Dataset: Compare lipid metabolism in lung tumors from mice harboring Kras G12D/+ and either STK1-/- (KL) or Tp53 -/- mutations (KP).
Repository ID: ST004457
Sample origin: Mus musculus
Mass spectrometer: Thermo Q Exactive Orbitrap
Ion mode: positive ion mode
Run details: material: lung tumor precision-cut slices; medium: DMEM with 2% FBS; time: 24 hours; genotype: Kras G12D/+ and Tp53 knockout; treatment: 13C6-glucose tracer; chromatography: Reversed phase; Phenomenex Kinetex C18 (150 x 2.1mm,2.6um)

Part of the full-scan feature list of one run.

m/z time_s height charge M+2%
827.627 803 7.5e5 - -
871.735 803 6.6e5 - -
826.727 804 6.5e5 - -
793.643 804 6.2e6 1 26
608.624 804 1.1e6 - -
824.614 805 4.3e6 - -
916.678 805 6.8e5 - -
649.623 805 8.2e5 - -
794.605 805 7.7e5 - -
880.748 805 7.3e5 - -
900.782 806 5.5e6 - -
869.674 806 3.5e6 1 -
806.608 806 3.3e6 1 -
648.556 806 1.7e6 1 -
912.801 806 1.5e6 - -
626.635 806 1.5e6 - -
576.507 806 1.3e6 - -
931.772 806 8.0e5 - -
651.566 806 6.3e5 - -
848.651 806 1.6e6 - -
644.562 806 1.2e6 1 -
852.745 806 1.1e6 - -
572.574 806 8.4e5 - -
777.611 806 6.4e5 - -
774.601 807 4.3e6 1 -
562.540 807 1.3e6 - -
568.560 807 1.2e6 1 -
974.811 807 8.8e5 - -
573.577 807 6.8e5 - -
782.607 807 3.3e6 - -
572.524 807 2.3e6 - -
566.554 807 1.9e6 1 -
876.660 807 1.4e6 - -
576.587 807 1.3e6 1 -
578.594 807 1.2e6 1 -
758.604 807 1.1e6 - -
560.534 807 8.7e5 - -
597.577 807 8.1e5 - -
570.567 807 7.7e5 - -
615.638 807 6.9e5 - -
820.740 807 6.8e5 - -
569.514 808 3.9e6 1 -
591.496 808 3.9e6 1 -
843.718 808 3.0e6 1 38
594.506 808 2.2e6 1 -
564.547 808 2.2e6 1 -
938.793 808 1.8e6 - -
624.556 808 1.2e6 - -
789.620 808 1.2e6 - -
601.591 808 1.1e6 - -
599.584 808 1.1e6 - -
627.565 808 9.6e5 - -
960.877 808 8.8e5 - -
559.530 808 6.2e5 - -
917.700 808 5.5e6 1 -
820.708 808 1.8e6 - -
574.580 808 1.6e6 - -
879.746 808 1.5e6 - -
761.588 808 1.3e6 - -
563.543 808 1.2e6 - -
580.601 808 1.1e6 - -
645.545 808 9.5e5 - -
544.530 808 8.8e5 - -
856.774 808 8.6e5 - -
613.631 808 8.5e5 - -
1775.507 808 7.4e5 1 76
592.529 808 6.8e5 - -
582.607 808 6.4e5 - -
824.653 809 6.4e6 1 -
836.698 809 1.4e6 1 -
509.493 809 1.3e6 - -
786.684 809 1.2e6 - -
744.591 809 1.1e6 - -
573.527 809 1.1e6 - -
886.823 809 9.9e5 1 -
955.832 809 7.8e5 - -
1004.846 809 7.4e5 - -
792.703 810 4.9e6 1 54
800.653 810 3.3e6 - -
956.865 810 2.0e6 1 -
797.654 810 1.1e6 1 -
894.793 810 9.0e5 1 -
624.629 810 7.8e5 - -
865.762 810 6.7e5 - -
819.658 810 6.0e6 1 29
725.397 811 3.6e6 1 -
799.669 811 9.9e5 - -
1730.527 811 6.9e5 - -
762.529 811 6.2e5 - -
1732.533 811 6.2e5 - -
860.759 811 2.7e6 - -
919.705 811 1.4e6 - -
939.795 811 1.3e6 1 -
527.503 811 9.0e5 - -
561.524 811 8.2e5 - -
1002.839 811 7.6e5 - -
974.751 812 5.7e6 1 19
668.655 812 2.0e6 1 -
926.780 812 1.6e6 - -
877.661 812 7.2e5 - -
836.728 812 4.5e6 1 30
712.588 812 9.7e5 1 -
566.570 812 6.8e5 - -
584.576 812 6.3e5 - -
808.767 812 6.3e5 - -
889.805 813 4.8e6 - -
861.681 813 3.2e6 1 -
906.792 813 2.3e6 - -
650.644 813 1.6e6 1 -
801.658 813 1.6e6 - -
926.760 813 1.1e6 1 -
579.582 813 1.1e6 - -
1733.537 813 8.3e5 - -
880.886 813 7.9e5 - -
787.605 813 7.6e5 - -
870.623 813 6.6e5 - -
568.530 813 1.4e6 - -
935.817 813 1.1e6 - -
642.579 813 1.1e6 - -
863.710 813 7.1e5 - -
531.462 813 6.3e5 - -
812.697 814 2.1e6 - -
848.615 814 9.8e5 - -
999.812 814 7.8e5 - -
894.822 814 6.6e5 - -
895.818 814 6.5e5 - -
850.670 814 2.8e6 1 -
907.823 814 1.7e6 - -
647.501 815 2.0e6 1 -
1547.334 815 1.2e6 1 54
780.671 815 8.4e5 - -
875.656 815 4.2e6 - -
832.241 815 3.3e6 1 62
798.682 815 2.8e6 1 -
617.573 815 2.0e6 - -
805.706 815 1.7e6 1 -
958.785 815 1.7e6 1 -
856.723 815 1.6e6 1 -
786.692 815 1.3e6 - -
942.832 815 9.4e5 - -
861.764 815 8.9e5 - -
895.688 815 8.5e5 - -
748.621 815 7.7e5 - -
862.744 815 7.6e5 1 -
1505.361 816 1.4e6 - -
1501.349 816 1.2e6 - -
569.533 816 6.9e5 - -
763.593 816 6.8e5 - -
898.653 816 6.2e5 - -
595.530 816 1.8e6 1 -
915.851 816 1.1e6 - -
1525.348 816 8.1e5 1 86
914.849 816 8.0e5 - -
724.645 816 8.0e5 - -
781.675 816 6.2e5 - -
596.598 817 5.8e6 1 20
1314.202 817 3.4e6 1 40
859.727 817 2.7e6 - -
684.569 817 2.0e6 1 -
617.512 817 1.9e6 1 -
620.522 817 1.5e6 1 -
875.728 817 1.3e6 - -
773.654 817 9.0e5 - -
759.637 817 8.0e5 1 -
1292.220 817 5.1e6 1 54
610.592 817 3.6e6 1 -
705.661 817 2.5e6 1 -
598.540 817 2.0e6 1 -
826.669 817 1.7e6 1 -
1479.365 817 6.9e5 1 -
876.638 817 6.5e5 - -
665.582 818 5.3e6 - -
1504.358 818 1.7e6 - -
667.588 818 1.1e6 - -
1483.380 818 9.0e5 - -
1506.365 818 8.6e5 - -
932.807 818 4.7e6 - -
909.772 818 3.1e6 - -
890.809 818 2.1e6 - -
890.663 818 1.8e6 1 -
871.715 818 1.6e6 - -
1502.352 818 1.5e6 1 -
879.882 818 1.4e6 - -
913.843 818 1.4e6 - -
1076.789 818 1.2e6 1 -
860.731 818 1.1e6 1 -
753.562 818 6.6e5 - -
877.877 819 2.1e6 - -
874.632 819 1.7e6 1 -
1295.230 819 9.2e5 - -
908.800 819 7.8e5 - -
864.708 819 6.7e5 - -
837.682 819 6.2e6 1 -
845.674 819 5.1e6 1 29
640.624 819 4.8e6 1 14
869.849 819 3.0e6 - -
821.723 819 2.9e6 - -
871.856 819 2.7e6 - -
998.808 819 2.6e6 - -
867.718 819 1.7e6 - -
909.832 819 1.3e6 1 -
827.741 819 9.2e5 - -
789.547 819 7.6e5 - -
858.812 820 4.1e6 - -
910.776 820 1.2e6 1 -
884.805 820 8.0e5 - -
763.594 820 7.6e5 - -
785.653 820 7.4e5 - -
963.821 820 7.3e5 - -
550.629 820 7.1e5 - -
824.616 821 4.2e6 1 -
823.667 821 3.7e6 1 -
893.819 821 1.7e6 - -
905.758 821 1.3e6 - -
570.546 821 1.2e6 1 -
1002.772 821 7.4e5 - -
829.747 821 6.4e5 - -
875.870 821 2.3e6 - -
874.866 821 1.7e6 - -
553.519 821 1.5e6 - -
912.839 821 1.1e6 - -
621.555 821 8.6e5 - -
789.618 821 8.0e5 - -
670.549 821 7.8e5 - -
861.763 821 6.3e5 - -
535.509 822 2.0e6 - -
1687.552 822 2.0e6 1 -
822.724 822 1.2e6 - -
911.839 822 1.1e6 - -
823.727 822 9.8e5 1 100
652.538 822 8.4e5 - -
778.691 822 6.9e5 - -
689.582 822 6.4e6 1 15
691.527 822 1.3e6 1 -
878.880 822 1.2e6 - -
1052.789 822 9.3e5 1 -
999.812 822 8.4e5 - -
868.721 822 8.2e5 - -
862.826 823 6.6e6 - -
867.843 823 5.6e6 1 -
908.769 823 5.3e6 - -
623.502 823 5.0e6 1 -
668.561 823 3.3e6 1 -
649.517 823 2.8e6 1 -
669.545 823 1.9e6 - -
1690.563 823 1.5e6 - -
878.758 823 1.4e6 - -
609.524 823 1.3e6 1 -
917.733 823 8.5e5 - -
761.588 823 8.0e5 - -
757.733 823 7.5e5 - -
672.555 823 6.4e5 - -
622.613 823 5.8e6 1 16
860.819 823 5.5e6 - -
866.664 823 4.4e6 1 -
916.679 823 3.8e6 1 -
933.810 823 3.3e6 - -
590.587 823 3.1e6 1 -
608.598 823 2.7e6 1 -
874.726 823 2.4e6 - -
651.534 823 2.3e6 - -
876.872 823 2.0e6 - -
753.720 823 1.2e6 1 -
660.559 823 1.1e6 1 -
894.820 823 1.1e6 - -
895.818 823 1.1e6 - -
962.817 823 8.6e5 - -
772.666 823 8.4e5 - -
837.548 823 7.9e5 - -
886.733 823 7.6e5 - -
1683.538 823 7.3e5 - -
826.738 823 6.7e5 - -
919.689 823 6.7e5 - -
881.890 824 1.1e6 - -
740.523 824 1.1e6 1 -
962.759 824 9.8e5 1 -
742.683 824 9.5e5 - -
536.512 824 7.7e5 - -
762.528 824 6.9e5 - -
631.548 824 7.2e5 - -
879.763 824 7.1e5 - -
654.597 824 6.7e5 - -
997.805 825 7.3e6 - -
732.591 825 2.2e6 1 -
746.697 825 1.2e6 - -
908.829 825 1.1e6 - -
849.683 825 1.1e6 - -
859.815 825 7.1e6 - -
743.686 825 6.3e6 1 -
864.832 825 6.2e6 - -
873.862 825 2.7e6 - -
1686.549 825 2.0e6 - -
747.699 825 1.7e6 1 82
688.621 825 1.6e6 1 -
885.729 825 1.2e6 - -
934.813 825 1.1e6 - -
844.735 825 1.1e6 1 -
792.566 825 8.2e5 - -
1691.505 825 6.8e5 - -
826.633 826 6.3e6 1 20
740.676 826 3.5e6 1 -
1689.558 826 1.8e6 - -
751.714 826 1.6e6 1 -
876.684 826 1.2e6 1 -
1684.543 826 9.8e5 - -
755.727 826 9.7e5 - -
1028.790 826 9.0e5 1 -
520.509 826 7.5e5 - -
766.574 826 6.6e5 - -
855.742 827 5.2e6 1 26
870.854 827 1.8e6 - -
672.629 827 6.5e6 1 18
594.546 827 6.2e6 1 -
617.606 827 4.8e6 - -
654.618 827 4.3e6 1 -
895.688 827 4.0e6 1 26
808.622 827 2.8e6 1 -
668.530 827 1.9e6 1 -
988.806 827 1.8e6 - -
692.601 827 1.1e6 - -
884.808 827 1.0e6 - -
1692.508 827 8.1e5 - -
766.615 827 7.0e5 - -
649.558 828 1.0e6 - -
694.610 828 9.3e5 - -
1709.536 828 7.9e5 - -
906.760 828 7.8e5 - -
850.669 828 8.2e5 - -
1706.527 828 7.8e5 - -
804.647 828 7.1e5 - -
667.527 829 3.4e6 - -
630.544 829 1.8e6 - -
712.587 829 1.1e6 1 -
976.796 829 7.6e5 - -
682.649 829 7.1e5 - -
646.549 829 4.3e6 1 55
625.517 829 3.4e6 1 -
772.273 829 2.7e6 1 43
599.503 829 1.6e6 1 -
968.719 829 1.3e6 - -
941.828 829 1.2e6 - -
600.556 829 9.4e5 - -
670.537 829 8.7e5 - -
1691.565 829 7.6e5 - -
989.810 829 7.4e5 - -
914.793 830 1.7e6 - -
740.640 830 7.8e5 - -
585.524 830 2.6e6 1 -
624.555 830 9.7e5 - -
738.603 830 7.8e5 - -
758.605 831 3.2e6 1 -
967.715 831 1.9e6 - -
806.718 831 1.1e6 - -
896.637 831 9.6e5 - -
955.772 831 8.9e5 1 -
653.550 831 8.1e5 - -
656.625 831 7.1e5 - -
932.767 832 4.9e6 - -
871.689 832 4.4e6 - -
670.577 832 3.4e6 1 -
893.701 832 3.1e6 - -
774.637 832 1.5e6 - -
646.537 832 1.5e6 - -
1708.533 832 1.2e6 - -
915.795 832 1.0e6 - -
837.766 832 9.0e5 - -
810.637 832 8.1e5 - -
643.527 832 2.2e6 - -
565.519 832 1.6e6 1 -
568.529 832 1.2e6 - -
939.821 832 9.9e5 - -
729.637 832 6.3e5 - -
621.546 833 1.0e6 1 -
830.663 833 1.1e6 - -
1714.490 833 7.5e5 - -
952.774 833 7.0e5 - -
952.823 834 4.2e6 - -
929.758 834 3.7e6 1 -
859.794 834 3.3e6 - -
902.781 834 1.6e6 1 -
877.785 834 1.0e6 - -
579.535 834 4.0e6 1 -
670.611 834 2.1e6 1 -
942.695 834 1.8e6 1 -
939.851 834 1.7e6 1 -
728.634 834 1.1e6 - -
890.723 834 9.9e5 - -
644.531 834 9.5e5 - -
523.508 834 6.7e5 - -
858.791 835 5.6e6 - -
561.524 835 3.8e6 1 -
954.829 835 3.2e6 1 -
933.770 835 3.0e6 - -
618.609 835 1.0e6 - -
970.785 836 4.0e6 - -
776.653 836 2.1e6 1 -
937.844 836 1.8e6 1 -
684.650 836 1.5e6 1 -
893.732 836 1.5e6 1 39
800.654 836 1.3e6 - -
